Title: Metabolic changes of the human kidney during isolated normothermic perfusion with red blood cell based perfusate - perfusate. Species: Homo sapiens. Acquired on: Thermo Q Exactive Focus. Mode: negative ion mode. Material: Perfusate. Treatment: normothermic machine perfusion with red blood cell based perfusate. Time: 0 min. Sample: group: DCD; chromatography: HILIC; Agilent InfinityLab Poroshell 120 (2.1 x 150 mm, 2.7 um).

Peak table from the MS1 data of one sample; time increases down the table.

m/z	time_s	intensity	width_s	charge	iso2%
247.101	469	3.5e4	42	-	-
327.100	469	4.5e4	30	-	-
124.066	470	6.3e4	51	-	-
181.008	470	5.9e4	2	-	-
154.062	470	5.3e4	48	-	-
181.138	471	6.0e4	4	-	-
144.038	471	4.0e4	28	-	-
125.900	471	3.1e4	12	-	-
71.014	472	2.2e5	4	-	-
74.024	472	1.1e5	47	-	-
117.049	472	3.1e4	31	-	-
374.145	473	1.2e5	52	-	-
247.124	473	4.9e4	24	-	-
370.124	473	1.7e5	34	-	-
149.045	474	1.5e5	56	-	-
114.028	474	3.6e4	41	-	-
105.038	474	1.7e5	57	-	-
239.030	475	5.8e4	44	-	-
275.108	475	1.6e5	83	-	-
181.005	475	9.1e4	6	-	-
276.131	475	3.0e4	15	-	-
321.080	476	1.1e5	44	-	-
270.092	476	9.6e4	56	-	-
115.004	476	3.7e4	67	-	-
71.014	477	2.1e5	4	-	-
246.100	477	5.2e4	45	-	-
375.168	477	2.9e4	48	-	-
376.164	477	9.7e4	36	-	-
185.093	478	6.9e4	57	-	-
362.138	478	4.7e4	23	-	-
270.064	478	3.2e4	23	-	-
85.029	478	8.2e4	37	-	-
217.136	479	3.1e4	6	-	-
71.014	479	2.1e5	2	-	-
367.155	479	1.2e5	32	1	-
119.000	479	3.8e4	13	-	-
160.935	480	1.7e5	130	-	-
205.052	480	4.5e4	51	-	-
89.002	480	2.9e4	19	-	-
159.939	480	9.5e4	138	-	-
255.072	481	3.3e4	24	-	-
90.019	481	3.7e4	43	-	-
131.035	482	1.6e5	58	-	-
125.900	482	4.4e4	6	-	-
251.998	483	4.3e4	8	-	-
345.077	484	3.9e4	22	-	-
230.017	484	8.4e4	10	-	-
306.993	484	7.1e4	42	-	-
119.000	484	3.5e4	11	-	-
168.024	484	2.4e5	12	-	-
165.005	484	1.9e5	16	-	-
166.013	485	9.1e4	13	-	-
118.927	485	5.2e4	44	-	-
102.028	485	3.2e4	40	-	-
105.019	485	3.7e4	9	-	-
71.014	486	2.1e5	1	-	-
181.007	486	1.4e5	9	-	-
137.035	486	1.1e5	91	-	-
156.912	486	5.8e4	91	-	-
151.040	486	4.2e4	104	-	-
249.024	486	3.9e4	9	-	-
216.962	486	3.7e4	15	-	-
181.136	486	1.5e5	6	-	-
168.018	486	7.0e4	11	-	-
348.105	486	3.3e4	6	-	-
266.946	486	4.5e4	11	-	-
349.100	487	2.6e5	11	1	-
125.900	487	5.7e4	7	-	-
169.025	487	4.4e4	13	-	-
272.107	487	1.3e5	23	1	-
335.049	487	1.1e5	8	1	-
295.064	487	4.6e4	20	-	-
243.046	487	4.0e4	17	-	-
72.993	487	3.3e4	14	-	-
182.032	487	2.5e5	14	-	-
299.007	487	1.5e5	41	-	-
147.946	487	4.0e4	17	-	-
347.084	487	3.2e4	17	-	-
75.009	488	1.4e5	25	-	-
187.080	488	4.5e4	46	-	-
454.106	488	3.8e4	6	-	-
206.072	488	4.5e4	31	-	-
123.902	488	1.6e5	65	-	-
181.138	488	1.4e5	3	-	-
257.087	488	7.3e4	14	-	-
71.014	489	1.7e5	1	-	-
85.029	489	7.0e4	10	-	-
216.963	489	3.5e4	4	-	-
125.900	489	6.5e4	3	-	-
119.000	489	3.5e4	5	-	-
71.014	490	1.9e5	2	-	-
119.070	490	3.7e4	9	-	-
181.124	490	3.1e4	17	-	-
181.137	491	1.6e5	3	-	-
245.065	491	3.7e4	21	-	-
158.910	491	3.5e4	6	-	-
71.014	491	1.8e5	3	-	-
383.117	491	3.8e4	10	-	-
323.096	492	2.0e5	32	-	-
96.986	492	7.2e4	63	-	-
